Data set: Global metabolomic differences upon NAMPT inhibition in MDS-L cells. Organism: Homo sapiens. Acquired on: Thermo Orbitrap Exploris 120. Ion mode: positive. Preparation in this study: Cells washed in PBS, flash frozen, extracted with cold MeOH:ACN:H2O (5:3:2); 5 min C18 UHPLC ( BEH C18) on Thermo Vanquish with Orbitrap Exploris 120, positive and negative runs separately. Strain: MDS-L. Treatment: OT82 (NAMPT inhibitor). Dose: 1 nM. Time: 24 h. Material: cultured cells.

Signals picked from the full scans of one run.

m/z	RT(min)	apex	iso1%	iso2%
112.519	0.03	6.0e4	-	-
219.473	0.03	2.8e4	-	-
113.029	0.04	5.5e4	-	-
102.011	0.04	2.7e4	-	-
109.522	0.04	1.6e5	-	-
119.029	0.04	1.1e5	-	-
118.029	0.04	3.7e4	-	-
109.524	0.05	4.7e4	-	-
102.536	0.05	4.4e4	-	-
68.495	0.05	3.3e4	-	-
108.015	0.05	3.1e4	-	-
144.982	0.05	4.1e5	-	-
195.993	0.05	4.0e5	-	-
90.007	0.05	3.8e5	-	-
167.999	0.05	3.6e5	-	-
140.962	0.05	1.9e5	-	-
114.964	0.05	1.7e5	-	-
146.980	0.05	1.6e5	-	-
105.016	0.05	1.6e5	-	-
116.524	0.05	1.4e5	-	-
183.986	0.05	1.4e5	-	-
304.892	0.05	1.4e5	-	-
188.000	0.05	1.1e5	-	-
77.500	0.05	8.3e4	-	-
82.022	0.05	7.8e4	-	-
158.972	0.05	7.3e4	-	-
87.506	0.05	6.6e4	-	-
191.001	0.05	6.2e4	-	-
127.972	0.05	6.1e4	-	-
163.984	0.05	5.4e4	-	-
72.937	0.05	5.3e4	-	-
193.989	0.05	5.2e4	-	-
173.985	0.05	5.1e4	-	-
119.517	0.05	5.0e4	-	-
295.871	0.05	4.5e4	-	-
357.952	0.05	3.9e4	-	-
78.499	0.05	3.8e4	-	-
198.978	0.05	3.7e4	-	-
142.956	0.05	3.0e4	-	-
126.972	0.06	4.9e5	-	-
180.990	0.06	4.2e5	19	-
100.014	0.06	3.5e5	-	-
105.520	0.06	2.9e5	-	-
142.959	0.06	2.2e5	18	-
157.974	0.06	2.0e5	-	-
112.967	0.06	2.0e5	-	-
110.520	0.06	1.7e5	-	-
282.910	0.06	1.4e5	19	-
241.884	0.06	1.3e5	-	-
193.930	0.06	1.3e5	-	-
88.004	0.06	1.2e5	-	-
113.030	0.06	1.1e5	-	-
172.006	0.06	1.0e5	-	-
129.979	0.06	9.3e4	-	-
200.996	0.06	9.1e4	-	-
264.873	0.06	9.0e4	-	-
177.980	0.06	7.6e4	-	-
318.887	0.06	7.3e4	-	-
234.957	0.06	6.7e4	-	-
127.980	0.06	5.9e4	-	-
125.530	0.06	5.6e4	-	-
277.860	0.06	5.5e4	-	-
289.889	0.06	5.0e4	-	-
331.916	0.06	5.0e4	-	-
168.999	0.06	4.5e4	-	-
72.937	0.06	4.2e4	-	-
221.994	0.06	4.2e4	-	-
246.862	0.06	4.0e4	-	-
236.460	0.06	3.6e4	-	-
303.904	0.06	3.5e4	-	-
354.932	0.06	3.3e4	-	-
161.483	0.06	3.1e4	-	-
289.966	0.06	2.8e4	-	-
271.894	0.06	2.7e4	-	-
252.937	0.06	2.6e4	-	-
90.948	0.06	2.6e4	-	-
111.969	0.06	4.0e5	-	-
99.011	0.06	3.6e5	-	-
276.897	0.06	1.8e5	-	-
200.000	0.06	1.7e5	-	-
259.894	0.06	1.6e5	-	-
181.988	0.06	1.6e5	-	-
328.915	0.06	1.5e5	-	-
98.016	0.06	1.3e5	-	-
149.988	0.06	1.1e5	-	-
170.488	0.06	9.2e4	-	-
456.168	0.06	8.2e4	-	-
107.518	0.06	7.7e4	-	-
290.887	0.06	6.2e4	-	-
213.946	0.06	4.7e4	-	-
197.001	0.06	4.6e4	-	-
118.943	0.06	4.5e4	-	-
201.991	0.06	4.1e4	-	-
96.010	0.06	4.0e4	-	-
318.792	0.06	3.5e4	-	-
178.975	0.06	3.5e4	-	-
119.536	0.06	3.3e4	-	-
138.995	0.06	2.9e4	-	-
170.961	0.06	2.7e4	-	-
224.063	0.06	2.6e4	-	-
109.023	0.07	4.5e5	-	-
89.008	0.07	4.4e5	-	-
161.970	0.07	2.1e5	-	-
305.899	0.07	1.9e5	-	-
138.480	0.07	1.8e5	-	-
155.975	0.07	1.3e5	-	-
152.995	0.07	1.2e5	-	-
285.894	0.07	9.0e4	-	-
89.011	0.07	7.5e4	-	-
196.994	0.07	5.9e4	-	-
100.932	0.07	5.3e4	-	-
66.491	0.07	4.6e4	-	-
170.985	0.07	4.5e4	-	-
87.504	0.07	4.4e4	-	-
97.010	0.07	3.9e4	-	-
224.465	0.07	3.6e4	-	-
248.901	0.07	3.2e4	-	-
123.964	0.07	3.1e4	-	-
173.001	0.07	2.8e4	-	-
75.055	0.07	2.7e4	-	-
90.005	0.07	1.8e5	-	-
110.519	0.07	1.4e5	-	-
86.006	0.07	1.2e5	-	-
160.964	0.07	7.8e4	-	-
160.970	0.07	7.4e4	-	-
78.500	0.07	7.2e4	-	-
101.020	0.07	6.5e4	-	-
224.992	0.07	4.7e4	-	-
67.996	0.07	4.5e4	-	-
183.982	0.07	4.5e4	-	-
141.015	0.07	4.0e4	-	-
96.011	0.07	3.4e4	-	-
107.020	0.08	2.3e5	-	-
108.518	0.08	2.0e5	-	-
235.960	0.08	9.2e4	-	-
87.506	0.08	9.0e4	-	-
286.892	0.08	6.3e4	-	-
120.027	0.08	6.1e4	-	-
201.972	0.08	5.3e4	-	-
247.943	0.08	5.2e4	-	-
119.014	0.08	4.5e4	-	-
303.921	0.08	4.0e4	-	-
249.939	0.08	3.5e4	-	-
291.885	0.08	3.0e4	-	-
115.964	0.08	4.3e5	-	-
160.972	0.08	1.2e5	-	-
77.001	0.08	8.0e4	-	-
271.917	0.08	6.3e4	-	-
239.995	0.08	4.8e4	-	-
318.908	0.08	4.5e4	-	-
307.900	0.08	3.4e4	-	-
173.959	0.08	3.0e4	-	-
141.091	0.08	2.8e4	-	-
137.964	0.08	3.5e4	-	-
270.887	0.08	3.1e4	-	-
69.495	0.08	2.9e4	-	-
336.803	0.08	2.7e4	-	-
133.068	0.08	2.7e4	-	-
326.937	0.08	2.7e4	-	-
105.520	0.09	2.6e5	-	-
156.991	0.09	2.0e5	-	-
111.530	0.09	6.5e4	-	-
125.536	0.09	5.8e4	-	-
79.520	0.09	4.5e4	-	-
187.096	0.09	3.8e4	-	-
253.216	0.09	3.6e4	-	-
138.055	0.09	3.5e4	-	-
221.985	0.09	3.2e4	-	-
226.975	0.09	3.0e4	-	-
172.097	0.09	2.9e4	-	-
138.980	0.09	9.0e4	-	-
113.029	0.09	5.8e4	-	-
122.964	0.09	4.8e4	-	-
290.913	0.09	3.4e4	-	-
331.284	0.09	3.0e4	-	-
227.983	0.09	2.7e4	-	-
83.039	0.10	4.2e4	-	-
173.081	0.10	3.7e4	-	-
183.021	0.10	3.4e4	-	-
107.521	0.10	2.9e4	-	-
89.011	0.10	5.0e4	-	-
120.027	0.10	5.0e4	-	-
187.959	0.10	3.4e4	-	-
137.060	0.10	2.6e4	-	-
112.520	0.11	7.8e4	-	-
166.991	0.11	2.7e4	-	-
149.988	0.11	6.5e4	-	-
87.506	0.11	6.3e4	-	-
85.065	0.11	2.7e4	-	-
129.055	0.12	6.9e4	-	-
133.975	0.12	8.0e4	-	-
92.006	0.12	3.4e4	-	-
417.212	0.12	2.8e4	-	-
156.991	0.13	2.1e5	-	-
78.999	0.13	1.1e5	-	-
165.983	0.13	1.1e5	-	-
317.900	0.13	4.0e4	-	-
161.970	0.13	1.5e5	-	-
101.011	0.13	1.2e5	-	-
112.520	0.13	7.6e4	-	-
